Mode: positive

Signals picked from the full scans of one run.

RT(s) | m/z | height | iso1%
827 | 286.921 | 8.1e0 | -
827 | 110.019 | 1.9e1 | -
827 | 156.998 | 1.1e1 | -
828 | 141.962 | 3.1e1 | -
828 | 183.960 | 1.0e1 | -
828 | 541.190 | 5.1e0 | -
829 | 658.507 | 1.0e1 | -
829 | 102.090 | 7.1e0 | -
830 | 101.076 | 1.9e1 | -
830 | 110.022 | 1.9e1 | -
830 | 795.557 | 1.2e1 | -
830 | 117.961 | 1.1e1 | -
830 | 101.011 | 1.0e1 | -
831 | 241.887 | 2.1e1 | -
831 | 141.990 | 3.6e1 | -
832 | 790.605 | 8.8e0 | -
832 | 112.521 | 3.0e1 | -
833 | 619.456 | 6.1e0 | -
833 | 141.000 | 3.5e1 | -
833 | 145.964 | 2.1e1 | -
833 | 158.968 | 1.7e1 | -
834 | 101.078 | 1.9e1 | -
834 | 145.957 | 2.8e1 | -
834 | 102.034 | 5.1e0 | -
835 | 128.955 | 7.1e0 | -
835 | 124.965 | 6.1e0 | -
835 | 291.882 | 5.1e0 | -
835 | 153.133 | 4.1e0 | -
835 | 130.972 | 4.1e0 | -
836 | 117.969 | 1.3e1 | -
836 | 182.970 | 3.6e1 | -
836 | 245.891 | 2.2e1 | -
836 | 751.543 | 9.1e0 | -
836 | 102.513 | 5.1e0 | -
837 | 144.984 | 1.7e1 | -
837 | 364.352 | 6.7e0 | -
837 | 393.811 | 4.1e0 | -
838 | 614.479 | 2.0e1 | -
838 | 138.984 | 1.2e1 | -
838 | 578.587 | 7.1e0 | -
838 | 178.996 | 5.1e0 | -
838 | 165.992 | 2.0e1 | -
838 | 154.964 | 1.1e1 | -
839 | 224.989 | 4.1e0 | -
839 | 115.969 | 3.4e1 | -
839 | 570.469 | 1.8e1 | -
839 | 112.123 | 4.9e0 | -
840 | 746.549 | 1.2e1 | -
840 | 293.896 | 6.1e0 | -
841 | 526.439 | 1.4e1 | -
841 | 146.986 | 8.1e0 | -
841 | 113.517 | 7.1e0 | -
841 | 258.906 | 7.3e0 | -
842 | 182.969 | 3.8e1 | -
842 | 114.018 | 1.0e1 | -
842 | 266.896 | 4.1e0 | -
843 | 100.014 | 2.0e1 | -
843 | 100.962 | 9.1e0 | -
843 | 161.972 | 6.1e0 | -
843 | 562.530 | 5.1e0 | -
844 | 102.095 | 8.1e0 | -
844 | 117.960 | 1.3e1 | -
845 | 117.968 | 1.0e1 | -
845 | 100.957 | 7.3e0 | -
846 | 140.998 | 3.8e1 | -
846 | 101.073 | 2.1e1 | -
847 | 142.995 | 1.6e1 | -
847 | 747.565 | 1.0e1 | -
847 | 582.610 | 6.1e0 | -
847 | 707.492 | 7.1e0 | -
848 | 186.985 | 3.4e1 | -
848 | 140.962 | 8.5e0 | -
849 | 113.965 | 1.5e1 | -
849 | 541.181 | 8.1e0 | -
849 | 144.986 | 2.0e1 | -
849 | 125.967 | 7.8e0 | -
849 | 101.015 | 6.3e0 | -
850 | 115.970 | 2.4e1 | -
850 | 110.022 | 1.8e1 | -
850 | 109.524 | 4.1e0 | -
850 | 128.963 | 3.7e0 | -
852 | 536.522 | 6.1e0 | -
852 | 448.255 | 2.6e1 | -
852 | 658.507 | 1.5e1 | -
852 | 568.571 | 7.0e0 | -
853 | 285.911 | 6.1e0 | -
853 | 621.615 | 5.1e0 | -
853 | 614.490 | 1.4e1 | -
853 | 102.129 | 1.0e1 | -
853 | 171.150 | 4.1e0 | -
854 | 245.884 | 2.6e1 | -
854 | 117.965 | 9.1e0 | -
855 | 115.966 | 1.8e1 | -
855 | 102.091 | 9.4e0 | -
855 | 137.966 | 8.2e0 | -
855 | 246.886 | 8.1e0 | -
855 | 598.497 | 5.2e0 | -
855 | 145.959 | 2.7e1 | -
856 | 510.454 | 9.4e0 | -
856 | 223.989 | 2.3e1 | -
857 | 504.447 | 6.3e0 | -
857 | 270.098 | 2.5e1 | -
857 | 468.460 | 1.1e1 | -
857 | 185.994 | 9.1e0 | -
858 | 182.966 | 4.0e1 | -
858 | 258.924 | 9.1e0 | -
858 | 100.016 | 2.0e1 | -
858 | 101.076 | 1.8e1 | -
858 | 286.921 | 1.5e1 | -
858 | 101.011 | 1.3e1 | -
858 | 570.465 | 1.1e1 | -
858 | 158.985 | 9.9e0 | -
859 | 142.994 | 1.9e1 | -
859 | 480.442 | 9.1e0 | -
859 | 183.969 | 8.1e0 | -
860 | 186.988 | 4.4e1 | -
860 | 115.969 | 2.3e1 | -
860 | 101.514 | 1.2e1 | -
860 | 508.474 | 1.0e1 | -
860 | 555.469 | 4.1e0 | -
860 | 426.394 | 4.4e0 | -
861 | 102.511 | 5.1e0 | -
862 | 141.991 | 2.9e1 | -
862 | 518.476 | 1.1e1 | -
862 | 101.014 | 1.1e1 | -
862 | 578.579 | 1.0e1 | -
862 | 490.453 | 1.0e1 | -
862 | 660.624 | 7.1e0 | -
862 | 140.958 | 7.1e0 | -
862 | 536.184 | 5.3e0 | -
862 | 539.204 | 3.0e1 | -
862 | 313.274 | 2.4e1 | -
862 | 702.680 | 6.7e0 | -
863 | 186.983 | 3.2e1 | -
863 | 102.131 | 1.2e1 | -
863 | 438.390 | 1.0e1 | -
863 | 504.456 | 1.0e1 | -
863 | 478.427 | 9.1e0 | -
863 | 100.958 | 8.1e0 | -
863 | 593.588 | 6.1e0 | -
864 | 140.998 | 4.4e1 | -
864 | 112.520 | 3.3e1 | -
864 | 443.332 | 1.2e1 | -
864 | 421.358 | 7.1e0 | -
864 | 188.978 | 7.1e0 | -
865 | 141.961 | 3.2e1 | -
865 | 311.269 | 2.7e1 | -
865 | 464.430 | 8.1e0 | -
865 | 507.285 | 1.6e1 | -
865 | 510.468 | 1.6e1 | -
865 | 114.018 | 1.2e1 | -
865 | 520.499 | 1.1e1 | -
866 | 141.988 | 4.0e1 | -
866 | 485.294 | 9.1e0 | -
866 | 125.964 | 7.7e0 | -
866 | 659.520 | 4.1e0 | -
866 | 224.983 | 4.1e0 | -
866 | 271.106 | 1.2e1 | -
867 | 223.989 | 2.0e1 | -
867 | 113.965 | 1.2e1 | -
867 | 117.963 | 9.1e0 | -
867 | 638.647 | 7.1e0 | -
867 | 498.475 | 6.0e0 | -
867 | 408.370 | 9.1e0 | -
868 | 142.989 | 1.9e1 | -
868 | 137.968 | 8.1e0 | -
868 | 259.172 | 4.1e0 | -
868 | 141.989 | 4.3e1 | -
868 | 101.073 | 2.6e1 | -
868 | 187.984 | 4.1e0 | -
869 | 284.917 | 2.4e1 | -
869 | 165.989 | 1.7e1 | -
869 | 110.017 | 1.5e1 | -
869 | 568.574 | 8.2e0 | -
869 | 628.608 | 4.1e0 | -
870 | 638.647 | 7.1e0 | -
870 | 112.522 | 2.9e1 | -
870 | 165.994 | 1.8e1 | -
870 | 244.889 | 1.1e1 | -
870 | 154.969 | 9.9e0 | -
870 | 642.586 | 4.1e0 | -
871 | 223.995 | 3.0e1 | -
871 | 505.264 | 2.4e1 | -
871 | 562.534 | 1.1e1 | -
871 | 291.896 | 8.1e0 | -
871 | 606.590 | 1.0e1 | -
871 | 574.525 | 5.1e0 | -
871 | 586.549 | 5.1e0 | -
872 | 145.959 | 2.9e1 | -
872 | 115.966 | 2.1e1 | -
872 | 100.016 | 1.6e1 | -
872 | 496.492 | 1.4e1 | -
872 | 648.656 | 1.0e1 | -
872 | 352.326 | 4.1e0 | -
873 | 102.127 | 1.1e1 | -
873 | 131.532 | 4.1e0 | -
873 | 552.565 | 1.3e1 | -
873 | 564.545 | 1.3e1 | -
873 | 550.545 | 1.1e1 | -
873 | 650.647 | 1.0e1 | -
